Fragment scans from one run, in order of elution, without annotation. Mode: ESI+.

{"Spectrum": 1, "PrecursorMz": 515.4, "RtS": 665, "mz_array": [515.4,342.8,108.0,354.8,515.4,244.9,176.0,381.9,133.0,498.9,214.1,318.8,471.8,134.2], "intensity_array": [100,30,29,26,26,26,25,25,22,22,21,21,21,20]}

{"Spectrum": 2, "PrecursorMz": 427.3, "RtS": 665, "mz_array": [227.0,427.3,425.4,312.3,371.2,357.2,379.9,360.9,224.9,362.9,174.8,256.8,425.3,343.9], "intensity_array": [100,58,51,38,38,36,36,35,33,33,31,30,30,28]}

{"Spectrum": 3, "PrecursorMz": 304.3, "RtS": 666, "mz_array": [304.3,212.2,167.0,238.9,134.6,155.4,302.2,166.4,304.5,129.3,302.7,242.5], "intensity_array": [100,35,19,17,16,16,15,14,11,10,8,5]}

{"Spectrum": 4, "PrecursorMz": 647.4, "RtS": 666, "mz_array": [647.4,645.5,458.8,541.8,382.8,330.9,534.8,184.9,584.8,645.4,549.8,574.8,580.8,376.9], "intensity_array": [100,61,29,29,29,28,28,27,27,27,26,26,26,26]}

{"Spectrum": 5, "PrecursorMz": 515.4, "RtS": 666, "mz_array": [227.0,229.0,515.4,166.1,379.9,249.1,242.9,512.3,362.6,323.9,108.0,316.9,513.4,460.4], "intensity_array": [100,54,51,45,40,37,37,35,34,33,31,31,31,30]}

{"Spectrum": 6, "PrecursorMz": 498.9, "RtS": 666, "mz_array": [227.0,362.9,390.8,329.1,461.8,391.9,155.9,205.7,159.0,294.9,228.0,430.9,452.9,496.3], "intensity_array": [100,86,29,21,21,20,20,19,18,18,17,17,17,17]}

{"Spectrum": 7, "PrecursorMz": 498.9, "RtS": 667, "mz_array": [227.0,362.9,159.0,390.8,188.8,496.2,392.9,386.9,390.9,312.0,324.9,496.8,497.3,496.3], "intensity_array": [100,46,34,22,21,20,20,19,19,19,17,17,17,16]}

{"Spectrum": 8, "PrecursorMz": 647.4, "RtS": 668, "mz_array": [645.5,645.5,647.5,647.4,577.4,378.9,534.8,490.8,515.9,227.0,330.9,612.4,354.2,430.2], "intensity_array": [100,81,76,67,61,50,49,45,44,43,41,40,39,39]}

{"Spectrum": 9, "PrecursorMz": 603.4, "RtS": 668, "mz_array": [603.4,601.5,401.9,469.9,537.9,471.9,563.3,404.8,442.9,183.2,534.8,302.9,365.9,285.9], "intensity_array": [100,52,35,34,34,33,33,32,32,31,31,30,30,29]}

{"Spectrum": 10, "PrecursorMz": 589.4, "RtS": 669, "mz_array": [589.4,589.4,486.8,528.8,252.9,387.1,589.3,589.5,455.3,554.9,330.9,440.8,516.3,323.9], "intensity_array": [100,78,49,43,36,35,35,35,34,34,33,33,33,32]}

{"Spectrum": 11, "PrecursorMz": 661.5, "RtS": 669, "mz_array": [661.5,252.9,186.9,405.3,227.0,410.9,619.8,242.9,386.2,457.9,476.1,505.3,223.9,230.9], "intensity_array": [100,80,62,53,51,49,48,47,47,47,47,47,46,46]}

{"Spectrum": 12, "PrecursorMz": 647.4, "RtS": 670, "mz_array": [647.4,645.5,348.9,398.9,159.0,322.9,244.8,520.8,629.7,600.8,244.9,363.9,379.9,363.0], "intensity_array": [100,70,58,56,52,52,50,50,50,50,45,45,45,43]}

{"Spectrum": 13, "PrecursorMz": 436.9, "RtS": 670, "mz_array": [371.2,437.2,340.4,188.1,384.3,436.7,170.1,371.2,241.0,124.6,329.2,304.8,227.0,386.0], "intensity_array": [100,89,39,38,38,35,35,35,33,32,32,29,28,28]}

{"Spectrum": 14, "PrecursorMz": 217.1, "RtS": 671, "mz_array": [217.1,197.5,173.1,215.1,124.4,172.7,126.4,217.2,181.8,215.6,151.5], "intensity_array": [100,35,30,28,27,24,20,20,17,12,5]}

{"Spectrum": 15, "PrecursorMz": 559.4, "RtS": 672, "mz_array": [559.4,557.4,222.9,444.9,498.8,466.9,137.8,366.9,556.4,512.9,513.8,526.8,352.9,362.9], "intensity_array": [100,51,49,45,40,37,32,32,29,29,29,29,28,28]}

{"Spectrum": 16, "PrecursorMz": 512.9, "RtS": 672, "mz_array": [510.9,258.8,510.3,184.9,444.9,313.0,400.9,467.4,244.0,376.9,447.1,477.9,344.8,512.5], "intensity_array": [100,64,62,58,55,54,52,51,50,50,50,49,48,48]}

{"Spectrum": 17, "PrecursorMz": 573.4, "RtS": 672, "mz_array": [573.4,573.4,371.2,492.8,465.2,222.9,247.8,266.0,570.7,423.8,305.0,524.2,439.1,483.9], "intensity_array": [100,93,71,63,58,56,56,55,53,52,51,51,50,50]}

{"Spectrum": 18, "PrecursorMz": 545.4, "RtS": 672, "mz_array": [543.4,545.4,407.2,430.8,242.9,489.8,130.0,477.8,500.2,510.3,226.9,479.4,357.3,411.1], "intensity_array": [100,55,33,29,28,27,27,27,26,26,25,25,24,24]}

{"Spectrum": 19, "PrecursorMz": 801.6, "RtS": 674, "mz_array": [801.6,145.1,480.3,716.2,715.2,352.8,735.5,749.4,710.7,380.9,413.3,458.8,642.7,755.8], "intensity_array": [100,52,46,45,42,39,36,36,35,33,32,32,32,32]}

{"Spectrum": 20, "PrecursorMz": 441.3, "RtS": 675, "mz_array": [441.3,438.3,398.9,227.0,438.8,371.2,441.5,184.9,358.2,359.1,200.9,240.9,365.9,159.0], "intensity_array": [100,60,59,54,52,45,44,43,43,41,40,39,37,36]}

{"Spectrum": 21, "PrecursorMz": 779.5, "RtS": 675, "mz_array": [777.6,361.2,446.3,641.7,686.7,518.8,514.9,566.9,567.5,576.1,686.8,278.6,421.9,431.4], "intensity_array": [100,61,50,46,43,42,41,41,41,41,41,39,39,39]}

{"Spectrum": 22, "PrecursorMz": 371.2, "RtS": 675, "mz_array": [371.2,368.4,189.1,295.5,176.0,369.3,303.2,219.0,369.3,293.7,371.1,254.9,227.0,369.2], "intensity_array": [100,51,31,29,28,25,23,21,21,20,20,18,17,17]}

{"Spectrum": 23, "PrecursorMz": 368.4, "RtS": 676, "mz_array": [368.4,301.2,368.2,284.9,301.4,329.2,345.1,366.2,152.6,268.5,359.2,368.6,362.8], "intensity_array": [100,34,31,23,23,22,21,21,20,13,5,5,4]}

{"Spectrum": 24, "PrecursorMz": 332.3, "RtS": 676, "mz_array": [332.3,130.0,266.0,237.7,159.0,330.2,332.2,151.1,266.9,240.3,196.1,292.9,332.1,316.2], "intensity_array": [100,79,45,31,30,28,25,24,23,22,19,16,15,10]}

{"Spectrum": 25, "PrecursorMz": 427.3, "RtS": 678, "mz_array": [227.0,159.0,386.2,156.9,238.9,427.3,427.4,246.9,105.4,298.9,427.4,382.3,389.2,98.9], "intensity_array": [100,31,30,20,19,18,18,15,15,15,15,14,14,13]}

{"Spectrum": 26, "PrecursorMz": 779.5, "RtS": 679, "mz_array": [777.6,779.5,517.8,705.8,391.8,700.7,236.6,362.9,680.9,226.9,569.2,685.8,624.8,503.9], "intensity_array": [100,62,58,56,50,50,50,49,49,46,46,45,43,41]}

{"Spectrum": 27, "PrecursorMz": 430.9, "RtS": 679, "mz_array": [227.0,159.0,429.3,294.9,429.2,431.2,125.9,108.0,362.9,322.9,168.1,226.9,97.6,235.2], "intensity_array": [100,23,15,12,12,8,7,7,7,7,6,6,6,6]}

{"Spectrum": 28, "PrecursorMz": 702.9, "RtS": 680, "mz_array": [227.0,159.0,430.9,566.9,641.7,308.9,322.9,242.9,196.0,229.0,363.0,570.9,325.9,557.8], "intensity_array": [100,91,70,32,30,28,28,28,27,27,27,26,25,25]}

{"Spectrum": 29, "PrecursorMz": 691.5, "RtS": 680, "mz_array": [691.5,413.9,506.8,216.9,277.2,582.0,336.2,339.5,235.1,623.8,379.1,175.1,544.8,607.4], "intensity_array": [100,47,45,44,43,43,42,40,38,37,36,35,35,35]}

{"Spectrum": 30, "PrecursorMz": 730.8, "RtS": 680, "mz_array": [226.9,369.2,728.5,339.8,726.8,188.1,644.8,283.7,730.5,500.9,596.8,586.8,643.8,344.8], "intensity_array": [100,85,82,78,78,74,74,72,71,66,66,65,65,63]}

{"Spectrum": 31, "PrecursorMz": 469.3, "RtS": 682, "mz_array": [469.3,469.4,172.1,266.0,467.3,185.7,130.0,151.6,467.5,469.3,172.1,227.0,380.1,409.3], "intensity_array": [100,98,95,93,89,66,64,56,55,55,51,41,41,40]}

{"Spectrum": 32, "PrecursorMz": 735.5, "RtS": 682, "mz_array": [735.5,465.2,227.0,735.5,159.0,480.3,363.9,532.9,581.3,176.8,416.9,531.9,284.9,507.8], "intensity_array": [100,33,26,26,25,25,24,24,23,22,22,21,20,20]}

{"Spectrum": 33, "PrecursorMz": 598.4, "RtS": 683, "mz_array": [266.0,595.4,227.0,486.9,226.9,464.9,465.2,431.0,463.9,159.0,375.0,326.9,112.7,437.9], "intensity_array": [100,89,84,45,44,44,44,43,41,40,38,37,36,36]}

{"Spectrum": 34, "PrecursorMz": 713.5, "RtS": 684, "mz_array": [713.5,507.1,713.6,361.2,550.8,373.2,573.4,330.9,420.9,617.8,645.3,312.9,475.8,396.3], "intensity_array": [100,39,31,26,26,24,23,22,21,21,21,20,20,19]}

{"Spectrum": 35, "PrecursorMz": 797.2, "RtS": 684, "mz_array": [797.2,793.5,279.2,315.9,596.8,252.9,249.2,661.5,429.9,227.0,794.6,184.1,463.3,795.4], "intensity_array": [100,50,46,46,36,34,34,34,33,32,32,31,31,31]}

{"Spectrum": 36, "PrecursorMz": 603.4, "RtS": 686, "mz_array": [603.4,601.5,400.9,266.0,336.0,477.3,537.4,371.3,488.9,410.9,442.9,420.9,469.3,495.3], "intensity_array": [100,76,58,50,48,47,47,45,45,44,44,43,43,42]}

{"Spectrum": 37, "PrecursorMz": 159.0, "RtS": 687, "mz_array": [116.2,136.0,114.8,103.9], "intensity_array": [100,59,41,12]}

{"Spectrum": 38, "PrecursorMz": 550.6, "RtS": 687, "mz_array": [550.6,381.2,245.1,550.7,226.9,264.9,159.0,300.9,488.9,417.9,506.8,547.8,110.3,445.8], "intensity_array": [100,48,39,37,37,37,35,33,31,30,30,29,29,28]}

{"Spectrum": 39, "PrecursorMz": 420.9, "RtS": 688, "mz_array": [240.9,216.9,376.9,222.9,352.9,227.0,421.2,377.2,184.9,244.9,354.9,149.0,155.1,262.9], "intensity_array": [100,49,46,36,31,29,28,26,25,25,21,21,21,20]}

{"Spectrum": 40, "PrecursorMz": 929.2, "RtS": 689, "mz_array": [818.2,845.3,259.0,227.0,552.1,159.0,877.8,886.6,431.9,858.8,929.2,602.8,757.5,859.2], "intensity_array": [100,95,90,85,85,80,79,75,74,74,74,71,71,71]}

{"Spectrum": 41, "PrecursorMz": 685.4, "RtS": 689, "mz_array": [683.4,685.4,278.0,144.0,552.2,346.8,610.3,685.5,346.8,352.8,635.0,142.3,565.1,602.8], "intensity_array": [100,76,43,41,40,39,37,37,36,36,36,36,35,35]}

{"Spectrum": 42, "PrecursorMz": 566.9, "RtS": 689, "mz_array": [227.0,362.9,430.9,159.0,532.4,374.9,398.9,382.3,217.5,564.5,322.9,458.8,294.9,400.1], "intensity_array": [100,88,71,33,28,23,23,22,20,20,19,19,18,17]}

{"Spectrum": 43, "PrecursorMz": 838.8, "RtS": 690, "mz_array": [566.9,739.7,531.8,739.2,648.3,410.8,345.8,362.9,366.8,430.9,770.7,766.7,794.9,810.4], "intensity_array": [100,100,98,98,88,79,76,76,76,76,76,74,74,72]}

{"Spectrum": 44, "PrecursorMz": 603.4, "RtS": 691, "mz_array": [603.4,227.0,266.0,284.9,235.2,201.1,156.7,362.9,512.8,469.9,601.4,179.0,198.0,375.2], "intensity_array": [100,54,54,51,47,45,41,41,40,35,35,35,35,34]}

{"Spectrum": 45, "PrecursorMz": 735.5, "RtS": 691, "mz_array": [735.5,227.0,733.6,658.8,548.8,357.0,584.3,642.8,130.0,430.9,528.9,421.8,157.1,667.8], "intensity_array": [100,95,50,42,40,38,37,33,31,31,31,30,30,30]}

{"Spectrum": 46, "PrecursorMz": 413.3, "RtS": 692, "mz_array": [413.3,413.3,410.3,300.9,413.2,266.0,413.3,176.0,411.3,379.9,130.0,267.0,327.9,347.2], "intensity_array": [100,61,53,49,47,46,45,44,42,41,37,37,37,35]}

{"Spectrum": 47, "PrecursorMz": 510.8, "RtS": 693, "mz_array": [451.8,352.8,152.0,474.3,319.0,295.1,367.9,130.0,212.1,334.8,441.0,230.9,508.8,423.7], "intensity_array": [100,96,91,91,89,87,85,82,82,80,80,75,75,73]}

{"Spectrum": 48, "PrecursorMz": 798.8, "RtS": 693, "mz_array": [378.9,391.3,796.6,716.3,469.9,704.2,208.1,301.2,494.0,216.9,752.8,686.8,305.0,729.8], "intensity_array": [100,98,95,92,91,85,83,83,80,78,77,75,74,72]}

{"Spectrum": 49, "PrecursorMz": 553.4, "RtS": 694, "mz_array": [550.6,553.4,551.6,313.2,551.4,227.0,551.9,551.4,240.9,305.0,159.0,262.9,311.6,416.9], "intensity_array": [100,63,56,36,30,25,23,22,20,20,19,19,19,19]}

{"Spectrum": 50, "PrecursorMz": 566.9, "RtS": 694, "mz_array": [227.0,362.9,430.9,159.0,188.1,567.3,157.2,133.0,433.0,563.4,505.9,280.0,462.7,294.9], "intensity_array": [100,92,87,79,37,34,29,28,28,26,25,24,23,23]}

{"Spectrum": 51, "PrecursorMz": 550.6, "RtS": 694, "mz_array": [550.6,227.0,240.9,130.0,482.0,518.8,281.9,243.9,550.5,378.8,548.3,222.9,358.2,216.9], "intensity_array": [100,38,30,22,22,22,21,20,20,20,20,18,18,17]}

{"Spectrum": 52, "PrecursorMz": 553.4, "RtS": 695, "mz_array": [550.6,551.6,553.4,553.4,551.4,226.9,216.9,550.3,465.3,420.9,518.3,430.2,311.9,216.0], "intensity_array": [100,56,52,42,37,30,24,23,23,22,22,20,20,20]}

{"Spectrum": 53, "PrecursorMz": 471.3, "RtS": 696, "mz_array": [471.3,469.4,266.0,130.0,469.3,184.9,116.1,271.0,159.0,467.8,133.0,227.0,469.5,471.1], "intensity_array": [100,90,89,88,81,56,47,47,42,39,38,38,38,37]}

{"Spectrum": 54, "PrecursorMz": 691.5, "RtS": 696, "mz_array": [216.9,689.5,691.5,470.3,385.9,452.2,226.9,478.8,145.2,184.0,433.3,346.9,243.2,333.9], "intensity_array": [100,94,88,78,65,57,52,51,49,49,46,45,44,44]}

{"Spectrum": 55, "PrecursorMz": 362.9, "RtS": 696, "mz_array": [227.0,159.0,177.0,153.3,203.3,160.0,262.9,130.0,206.2,198.0,363.2,363.3,98.7,161.0], "intensity_array": [100,76,10,9,9,8,8,8,7,7,7,7,7,6]}

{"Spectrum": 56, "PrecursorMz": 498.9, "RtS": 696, "mz_array": [227.0,362.9,294.9,496.8,458.9,475.4,210.1,320.9,468.8,195.8,230.9,333.2,328.9,496.3], "intensity_array": [100,21,17,11,11,10,10,9,9,9,9,9,8,8]}

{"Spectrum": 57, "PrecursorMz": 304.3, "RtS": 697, "mz_array": [304.3,302.2,119.2,206.1,212.2,304.4,302.3,103.2,285.0,304.1,213.2,235.4,304.7,122.0], "intensity_array": [100,15,14,14,14,14,12,11,10,10,10,9,8,5]}

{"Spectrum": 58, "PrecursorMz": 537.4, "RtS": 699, "mz_array": [537.4,226.9,266.0,158.2,269.0,406.8,226.8,325.4,483.2,130.0,301.9,374.0,399.2,535.3], "intensity_array": [100,33,32,23,23,23,22,21,21,19,19,19,19,17]}

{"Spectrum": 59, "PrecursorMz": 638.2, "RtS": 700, "mz_array": [227.0,159.0,636.4,300.9,300.9,636.5,344.8,529.8,263.2,480.8,525.9,363.9,336.0,636.4], "intensity_array": [100,52,34,32,32,32,31,31,31,31,31,29,28,27]}

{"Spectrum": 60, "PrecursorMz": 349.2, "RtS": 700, "mz_array": [349.2,174.9,349.3,305.2,347.2,281.0,349.2,283.6,332.2,234.4,242.9,279.2,333.1,335.1], "intensity_array": [100,51,47,40,39,37,37,32,32,29,28,28,24,22]}

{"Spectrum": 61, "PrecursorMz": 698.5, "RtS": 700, "mz_array": [430.9,698.5,227.0,698.4,576.4,302.2,428.3,596.8,269.0,363.9,159.0,312.3,266.0,483.4], "intensity_array": [100,98,54,48,44,40,40,40,39,37,36,36,34,34]}

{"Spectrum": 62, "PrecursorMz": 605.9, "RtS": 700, "mz_array": [355.1,130.0,537.4,159.0,402.0,306.2,430.9,557.7,420.9,470.9,603.5,198.0,533.8,603.4], "intensity_array": [100,77,74,59,56,52,52,51,49,48,47,46,46,46]}

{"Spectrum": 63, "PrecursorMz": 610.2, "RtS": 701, "mz_array": [610.2,299.1,355.1,356.1,415.0,267.0,282.1,401.0,222.1,150.0,345.8,147.1,239.1,281.1], "intensity_array": [100,65,59,40,38,35,35,32,28,27,26,24,24,23]}

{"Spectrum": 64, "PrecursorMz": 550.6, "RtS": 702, "mz_array": [550.6,101.1,322.9,188.1,241.9,520.8,200.1,233.6,434.9,465.3,547.4,548.8,173.0,294.3], "intensity_array": [100,30,28,26,24,23,21,21,21,20,20,20,20,20]}

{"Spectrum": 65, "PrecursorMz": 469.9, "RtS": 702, "mz_array": [266.0,467.8,377.2,167.6,113.8,130.0,227.0,165.4,330.9,198.9,468.3,267.0,259.2,470.3], "intensity_array": [100,40,30,29,26,26,25,22,22,21,21,20,20,19]}

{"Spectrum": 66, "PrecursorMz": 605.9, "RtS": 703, "mz_array": [355.1,603.4,221.1,149.0,130.0,159.0,299.1,117.1,285.0,419.0,415.0,584.5,386.2,603.5], "intensity_array": [100,84,70,36,33,33,31,31,30,30,28,27,27,27]}

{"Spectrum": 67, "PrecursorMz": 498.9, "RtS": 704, "mz_array": [227.0,159.0,496.3,496.4,362.9,320.9,119.5,287.0,307.0,497.3,496.8,496.9,448.5,279.2], "intensity_array": [100,61,20,18,18,17,17,16,16,16,15,15,15,14]}

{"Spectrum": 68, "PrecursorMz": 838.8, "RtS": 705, "mz_array": [227.0,562.4,651.3,755.3,568.0,177.5,748.3,176.1,345.2,570.8,215.1,566.9,702.3,748.7], "intensity_array": [100,55,55,47,46,42,40,39,38,38,37,37,37,37]}

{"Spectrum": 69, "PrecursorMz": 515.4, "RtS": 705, "mz_array": [159.0,489.8,226.9,199.0,143.0,515.4,513.3,258.2,379.9,130.0,289.3,311.1,182.0,460.4], "intensity_array": [100,92,89,65,63,62,60,56,51,49,45,45,44,44]}

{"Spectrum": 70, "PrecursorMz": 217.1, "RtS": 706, "mz_array": [217.1,204.1,124.8,165.0,130.0,199.1,217.3,205.3], "intensity_array": [100,28,21,20,20,16,6,3]}

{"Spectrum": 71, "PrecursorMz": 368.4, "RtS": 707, "mz_array": [368.4,301.2,321.9,330.0,131.0,298.8,184.9,253.9,302.9,338.9,301.2,300.9,365.5,236.1], "intensity_array": [100,19,17,16,16,15,14,13,13,13,12,12,11,11]}

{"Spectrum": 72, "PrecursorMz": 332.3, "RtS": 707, "mz_array": [332.3,330.2,198.0,130.0,224.2,266.0,249.1,300.2,240.3,199.0,332.2,332.5,267.0,330.3], "intensity_array": [100,42,34,32,30,29,27,25,25,21,21,20,19,16]}

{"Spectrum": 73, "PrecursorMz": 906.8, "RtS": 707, "mz_array": [833.7,523.9,362.9,770.9,295.0,778.7,130.0,634.9,860.4,203.3,390.9,480.8,453.3,566.9], "intensity_array": [100,98,97,91,86,82,73,73,73,71,71,70,68,68]}

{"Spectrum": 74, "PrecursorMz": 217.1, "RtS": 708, "mz_array": [217.1,217.1,119.7,202.9,176.1,215.1,215.2,119.1,128.3,211.7,129.0], "intensity_array": [100,20,19,18,17,13,13,13,9,9,7]}

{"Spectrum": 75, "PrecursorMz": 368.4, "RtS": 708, "mz_array": [368.4,159.0,366.2,288.0,215.0,324.9,279.1,318.2,163.0,342.8,127.1,235.1,366.3,320.9], "intensity_array": [100,17,16,14,14,13,12,12,11,11,11,11,11,11]}

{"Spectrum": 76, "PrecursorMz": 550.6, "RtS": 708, "mz_array": [550.6,130.0,485.4,502.9,159.0,493.6,227.0,547.9,184.1,360.8,299.4,235.2,261.1,505.3], "intensity_array": [100,18,17,15,15,14,14,13,13,13,12,12,12,12]}

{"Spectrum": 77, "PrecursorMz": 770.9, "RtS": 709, "mz_array": [498.9,430.9,362.9,227.0,634.9,238.8,286.5,364.2,161.1,756.5,196.5,377.9,432.3,671.3], "intensity_array": [100,74,56,42,39,33,32,29,26,25,25,25,25,23]}

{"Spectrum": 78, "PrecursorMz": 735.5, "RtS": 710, "mz_array": [227.0,735.5,735.6,733.5,430.9,215.6,214.9,671.4,329.3,670.4,687.7,402.0,489.8,420.9], "intensity_array": [100,77,64,43,39,35,34,33,32,31,31,30,30,29]}

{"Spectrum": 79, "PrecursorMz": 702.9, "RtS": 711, "mz_array": [227.0,430.9,159.0,362.9,566.9,622.3,699.0,316.0,363.9,229.4,613.8,499.1,370.2,499.8], "intensity_array": [100,93,80,57,42,37,34,33,33,31,30,29,27,27]}

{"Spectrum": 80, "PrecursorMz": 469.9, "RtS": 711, "mz_array": [266.0,227.0,130.0,159.0,421.9,172.1,404.9,466.8,467.2,198.0,267.0,184.9,468.3,470.3], "intensity_array": [100,46,27,23,22,20,18,17,17,16,16,16,16,16]}

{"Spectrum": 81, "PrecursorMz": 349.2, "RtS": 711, "mz_array": [349.2,304.3,293.3,347.2,218.9,220.2,281.9,349.3,308.3,349.1,281.0,268.0,282.1,216.9], "intensity_array": [100,27,26,25,25,24,24,21,19,18,18,17,17,10]}

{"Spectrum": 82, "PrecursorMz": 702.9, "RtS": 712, "mz_array": [227.0,430.9,159.0,362.9,699.5,431.9,677.8,503.1,615.8,469.3,135.0,365.1,229.0,431.0], "intensity_array": [100,68,44,34,26,22,19,19,19,18,18,18,17,17]}

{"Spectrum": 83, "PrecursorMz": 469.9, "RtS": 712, "mz_array": [266.0,130.0,313.0,226.9,128.1,421.9,296.9,470.3,125.1,263.1,228.0,259.1,467.3,269.0], "intensity_array": [100,70,44,42,39,38,36,36,35,35,33,33,32,31]}

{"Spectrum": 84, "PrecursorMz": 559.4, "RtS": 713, "mz_array": [559.4,557.4,273.2,352.9,444.9,557.4,312.9,347.2,493.1,314.9,222.9,557.2,445.9,556.4], "intensity_array": [100,50,39,37,36,34,29,27,27,26,25,25,25,25]}

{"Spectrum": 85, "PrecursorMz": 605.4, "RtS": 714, "mz_array": [603.4,469.9,401.9,227.0,605.4,543.9,488.8,198.0,499.4,380.9,382.8,603.5,136.7,499.2], "intensity_array": [100,60,43,41,41,30,28,28,24,24,24,24,23,23]}

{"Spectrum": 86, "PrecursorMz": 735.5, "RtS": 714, "mz_array": [227.0,294.9,735.5,430.9,652.8,735.7,733.5,390.9,398.9,464.9,489.9,560.8,733.0,135.0], "intensity_array": [100,58,55,47,45,45,43,42,36,36,35,35,35,34]}

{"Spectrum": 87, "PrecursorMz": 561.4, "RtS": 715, "mz_array": [559.4,559.5,561.4,398.9,376.9,444.9,308.9,466.9,539.4,468.9,240.9,467.9,228.0,358.2], "intensity_array": [100,73,72,49,42,42,38,38,36,35,34,32,31,28]}

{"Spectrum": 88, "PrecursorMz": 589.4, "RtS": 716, "mz_array": [589.4,362.9,295.0,137.3,420.9,530.2,589.3,587.5,130.0,555.4,247.1,371.2,513.9,526.8], "intensity_array": [100,68,57,56,50,50,48,47,42,40,38,38,38,37]}

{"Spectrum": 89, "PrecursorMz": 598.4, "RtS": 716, "mz_array": [227.0,362.9,283.1,159.0,565.4,174.9,334.9,379.9,123.7,595.3,550.8,563.3,146.6,363.9], "intensity_array": [100,94,76,74,74,62,62,60,55,55,52,52,51,51]}

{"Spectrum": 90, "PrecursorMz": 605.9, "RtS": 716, "mz_array": [603.4,401.9,227.0,469.9,362.9,604.4,334.0,262.9,159.0,202.5,266.0,543.4,604.3,265.9], "intensity_array": [100,83,77,73,53,48,45,43,40,40,38,38,38,37]}

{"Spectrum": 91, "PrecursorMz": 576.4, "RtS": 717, "mz_array": [576.4,573.4,458.2,574.4,243.9,489.2,541.3,375.2,198.0,375.9,390.1,443.2,488.8,466.9], "intensity_array": [100,84,72,64,63,63,63,62,59,59,57,56,56,54]}

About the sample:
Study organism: Montastraea annularis
Mass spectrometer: maXis
Method: maXis
Study: M annularis microbial community isolates
Keywords: proteomics
